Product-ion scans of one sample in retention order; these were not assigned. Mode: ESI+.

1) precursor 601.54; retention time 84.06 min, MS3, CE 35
20-100%: [169.054,193.260,263.502,265.279,313.445,319.217,339.333,341.392,494.720]
5-20%: [199.303,203.600,215.054,217.920,245.041,247.203,252.178,261.281,335.062,527.542]

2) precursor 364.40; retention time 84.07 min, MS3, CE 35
20-100%: [266.384]
0-5%: [284.269]

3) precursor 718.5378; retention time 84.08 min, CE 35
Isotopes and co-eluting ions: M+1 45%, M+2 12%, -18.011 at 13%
20-100%: [577.579,578.586]

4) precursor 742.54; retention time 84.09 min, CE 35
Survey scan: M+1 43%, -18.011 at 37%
20-100%: [601.616]
0-5%: [595.676,724.608]

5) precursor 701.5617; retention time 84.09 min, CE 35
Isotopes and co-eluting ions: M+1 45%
20-100%: [337.323,364.310,365.378]
5-20%: [266.263,338.406,362.306,682.515,683.481,684.464]
0-5%: [267.222,311.361,325.987,363.266,378.276,388.350,390.425,396.694,399.346,559.176,560.570,575.706,576.641,581.580,652.239,671.220]

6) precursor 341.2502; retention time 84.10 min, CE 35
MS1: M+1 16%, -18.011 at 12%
20-100%: [323.320]
5-20%: [217.054]
0-5%: [120.986,123.129,135.059,149.001,160.993,163.084,231.187,245.304,247.289,259.200,283.278,295.272,299.341,305.345]

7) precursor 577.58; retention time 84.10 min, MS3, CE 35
20-100%: [163.212,237.286,247.272,265.255,313.277,314.881,521.756]
5-20%: [167.010,193.083]

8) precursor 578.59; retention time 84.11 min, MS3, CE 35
20-100%: [237.390,239.064,265.316,503.668]
5-20%: [179.069,247.210,248.261,266.314,267.086,303.284,321.251]
0-5%: [173.114,189.136,191.033,205.279,216.861,219.894,221.554,236.226,250.903,257.396,322.368,323.281,339.455,341.411,432.588,504.862,521.698]

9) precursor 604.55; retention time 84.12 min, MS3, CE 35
20-100%: [247.261,265.315,266.397,340.393,530.523]
5-20%: [201.194,237.361,248.431,322.495,337.658,339.217,369.436,424.218,512.476,529.554]
0-5%: [304.718,449.223,567.942]

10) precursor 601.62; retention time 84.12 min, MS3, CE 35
20-100%: [192.912,263.223,265.302,319.306,339.147,341.385,393.552,582.985]
5-20%: [223.020,245.478,247.169,472.236,527.528]

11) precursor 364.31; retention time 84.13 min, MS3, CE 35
20-100%: [266.294]

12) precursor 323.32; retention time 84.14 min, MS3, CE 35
20-100%: [149.073,168.998,183.186,197.400,241.424,247.179,279.234,305.342]
5-20%: [92.884,109.134,121.209,142.916,151.232,154.883,171.296,177.277,185.012,193.001,217.032,219.701,239.402,253.412,263.505,295.028,304.638]
0-5%: [116.931,163.158]

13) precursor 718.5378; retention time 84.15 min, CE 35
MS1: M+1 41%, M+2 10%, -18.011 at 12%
20-100%: [577.564]
5-20%: [576.510]

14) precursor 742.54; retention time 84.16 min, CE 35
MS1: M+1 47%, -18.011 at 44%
20-100%: [601.552]
0-5%: [397.342,415.469,602.183,682.505,699.330,724.716,726.579]

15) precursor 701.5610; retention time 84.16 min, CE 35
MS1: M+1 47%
20-100%: [364.384]
5-20%: [266.250,337.302,338.377,362.327,683.017,683.733]
0-5%: [226.162,395.197,410.953,434.313,461.275,500.490,516.103,570.541,576.677,596.378,665.406,674.568,675.627,684.610]

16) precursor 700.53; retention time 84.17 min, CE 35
20-100%: [337.358,364.319]
5-20%: [362.371,575.558,682.484,683.367]
0-5%: [388.477,390.375,441.877,460.139,535.604,542.899,550.462]

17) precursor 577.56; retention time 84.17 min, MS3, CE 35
20-100%: [237.233,265.257]
5-20%: [183.372,239.296,247.239,267.024,311.426,321.265,323.478,339.226]
0-5%: [188.116,233.286,297.537,313.384,485.611,502.571]

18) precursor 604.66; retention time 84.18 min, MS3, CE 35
20-100%: [247.287,265.180,266.179,340.763,529.518]
5-20%: [286.257,321.403,322.437,337.254,548.591,586.456]
0-5%: [205.175,248.038,375.854,377.257]

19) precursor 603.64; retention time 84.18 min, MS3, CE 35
20-100%: [265.273,321.479,339.370,529.614]
5-20%: [242.538]

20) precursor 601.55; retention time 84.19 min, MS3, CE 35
20-100%: [263.387,265.368,317.248,443.326]
5-20%: [190.902,266.879,313.430]

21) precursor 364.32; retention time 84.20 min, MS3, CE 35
20-100%: [266.413]
0-5%: [109.146,240.474]

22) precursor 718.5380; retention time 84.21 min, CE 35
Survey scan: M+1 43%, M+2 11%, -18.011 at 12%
20-100%: [577.506]

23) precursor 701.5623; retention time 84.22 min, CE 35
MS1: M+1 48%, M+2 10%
20-100%: [337.306,364.280]
5-20%: [365.241,575.672,682.507,683.548]
0-5%: [264.258,338.332,362.322,390.406,560.969,576.536,585.545,646.312,662.510,684.438]

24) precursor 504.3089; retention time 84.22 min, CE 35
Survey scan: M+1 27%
20-100%: [363.387,486.242]
5-20%: [443.290]
0-5%: [271.286,487.303]

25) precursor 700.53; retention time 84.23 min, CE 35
20-100%: [337.400,364.357]
5-20%: [575.597,682.550]
0-5%: [269.148,323.176,339.393,362.371,390.327,559.631,568.472,569.504,582.057,593.553,612.728,641.241,681.721,683.368]

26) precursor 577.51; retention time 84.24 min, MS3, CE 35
20-100%: [221.248,237.103,239.125,247.229,265.323]
5-20%: [201.084,257.094,267.402,295.417,297.482,303.100,313.416,320.523,321.343,340.324,503.539,558.474]
0-5%: [163.215,179.315,183.006,219.552,223.273,255.061,285.272,315.327,467.516]

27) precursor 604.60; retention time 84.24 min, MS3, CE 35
20-100%: [265.348,266.371,339.366]
5-20%: [263.088,321.502,322.357,404.851,475.002,494.583]
0-5%: [209.083,248.452,286.807,287.676,323.428,530.664,547.584]

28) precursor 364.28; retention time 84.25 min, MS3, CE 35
20-100%: [266.333]

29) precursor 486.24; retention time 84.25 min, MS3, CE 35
20-100%: [271.272,289.211,443.208]
5-20%: [155.033,191.506,261.126,321.133,332.427,359.244,373.209,457.312,468.445]
0-5%: [147.124,159.151,165.137,176.843,189.281,192.711,205.291,229.395,233.271,285.035,315.098,334.250,339.180,345.043,375.560,388.560]

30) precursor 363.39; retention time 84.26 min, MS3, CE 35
20-100%: [119.028,122.854,131.205,134.833,140.950,145.020,149.200,159.148,163.228,175.603,227.427,237.317,243.446,261.220,271.500,277.165,307.473,345.253]
5-20%: [91.159,157.308,185.397,187.068,188.965,225.040,333.655]

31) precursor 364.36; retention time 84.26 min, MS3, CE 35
20-100%: [266.379]

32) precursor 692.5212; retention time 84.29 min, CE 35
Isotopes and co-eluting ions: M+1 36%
20-100%: [551.527]
0-5%: [543.344,674.451,683.438]

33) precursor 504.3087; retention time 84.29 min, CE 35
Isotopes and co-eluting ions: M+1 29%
20-100%: [363.334,486.210]
5-20%: [345.418,443.347]
0-5%: [241.061,272.871,325.655,359.198,409.464,450.769,486.924]

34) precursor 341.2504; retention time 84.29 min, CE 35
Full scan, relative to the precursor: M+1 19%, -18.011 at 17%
20-100%: [323.234]
5-20%: [247.294]
0-5%: [108.887,121.127,135.066,149.120,161.066,165.113,175.163,187.140,217.149,231.208,245.243,295.211,305.317]

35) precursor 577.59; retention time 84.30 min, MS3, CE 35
20-100%: [237.257,239.042,265.286,503.476]
5-20%: [179.313,247.057,267.205,313.828,321.625,322.287,339.539,348.617,485.636]
0-5%: [191.122,219.676,221.246,263.149,295.309,306.765,312.424,320.572,351.553,509.522,521.455]

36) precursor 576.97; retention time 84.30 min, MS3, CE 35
20-100%: [237.337,239.018,247.361,265.227,503.539]
5-20%: [266.664,325.486,361.624,521.754]
0-5%: [164.757,312.321,313.143,321.248,359.703]

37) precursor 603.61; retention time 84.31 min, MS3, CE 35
20-100%: [247.212,265.287,321.300,339.438,529.560]
5-20%: [177.212,223.069,303.470,483.768,511.420,547.268,572.540]
0-5%: [174.732,203.112,209.159,246.336,263.149,275.467,323.247,338.799,362.444,387.236]

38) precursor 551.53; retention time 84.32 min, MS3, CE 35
20-100%: [211.295,238.817,239.467,267.177,285.126,295.222,323.230]
5-20%: [325.535,518.155]

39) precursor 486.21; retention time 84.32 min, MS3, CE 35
20-100%: [289.210,443.263]
5-20%: [159.020,179.118,191.221,245.040,271.068,345.162,348.468,391.509]
0-5%: [177.263,304.939,315.862,349.438,468.165,469.788]

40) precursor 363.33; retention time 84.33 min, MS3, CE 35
20-100%: [105.076,119.037,120.988,147.029,159.040,163.254,164.791,174.943,189.245,203.176,218.975,233.333,289.399,299.462,303.503,309.517,335.227,345.498]
5-20%: [123.065,125.136,154.960,187.181,201.270,221.149,269.331,271.037,285.621,287.383]

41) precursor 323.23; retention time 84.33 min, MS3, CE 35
20-100%: [197.054,247.137,305.284]
5-20%: [108.959,121.069,130.932,149.049,167.191,169.119,171.028,183.101,207.314,241.413,245.125,249.517,263.091,277.372,287.304,295.309,307.315]
0-5%: [126.749,133.114,145.029,165.233,175.193,195.111,253.069,267.157]

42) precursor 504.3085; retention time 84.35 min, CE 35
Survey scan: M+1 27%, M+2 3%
20-100%: [363.386,486.232]
5-20%: [443.198]
0-5%: [271.306,332.395,345.389,461.235]

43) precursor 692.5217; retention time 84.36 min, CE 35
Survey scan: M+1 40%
20-100%: [551.480]
0-5%: [673.556]

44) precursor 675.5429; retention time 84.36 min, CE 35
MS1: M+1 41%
20-100%: [657.517]
5-20%: [399.262,509.512,549.572,557.218,587.345,603.324,658.410]
0-5%: [374.927,444.421,450.260,530.484,534.311]

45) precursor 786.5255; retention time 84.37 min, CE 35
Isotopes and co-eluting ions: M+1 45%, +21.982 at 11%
20-100%: [601.476]
5-20%: [367.368,479.023,594.527,750.625]
0-5%: [515.282,743.519]

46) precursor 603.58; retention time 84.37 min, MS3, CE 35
20-100%: [247.318,265.290,339.367,529.544]
5-20%: [245.683,303.394,321.233]
0-5%: [188.882,201.184,218.786,261.434,279.013,323.492,337.371,340.207,405.450,417.659,429.616]

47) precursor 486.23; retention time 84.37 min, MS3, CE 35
20-100%: [289.367,443.380]
5-20%: [271.361,332.416,360.892,374.279,457.351]
0-5%: [147.024,176.931,179.212,180.324,205.409,261.649,321.292,334.131,350.274,373.421]

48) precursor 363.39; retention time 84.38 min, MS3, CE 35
20-100%: [121.014,123.156,133.088,135.073,137.133,145.200,146.921,161.009,187.342,191.417,201.144,203.074,215.266,228.702,233.254,251.126,271.229,289.302,305.197,319.376,345.218]
5-20%: [131.122,159.181,163.112,173.042,189.146,221.171,253.484]

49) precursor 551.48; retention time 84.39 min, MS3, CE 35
20-100%: [221.224,239.157,267.374,299.424]

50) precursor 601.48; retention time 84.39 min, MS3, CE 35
20-100%: [235.117,257.640,263.686,265.504,291.365,341.469]
5-20%: [175.203,203.096,239.274,272.140,275.284,314.206,317.114,527.836]

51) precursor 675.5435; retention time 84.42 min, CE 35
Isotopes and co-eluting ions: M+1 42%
20-100%: [657.553]
5-20%: [364.347,365.996,372.458,417.923,501.420,544.294,546.567,550.127,589.268,648.393]
0-5%: [266.330,321.125,365.110,405.360,433.501,477.514,509.336,534.690,568.026,592.604,631.471,639.449,644.595]

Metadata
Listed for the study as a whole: food metagenome, blank sample
Acquired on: LTQ-FT (Thermo Fisher Scientific)
This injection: food: Cheeses (processed); organism: food metagenome
Title: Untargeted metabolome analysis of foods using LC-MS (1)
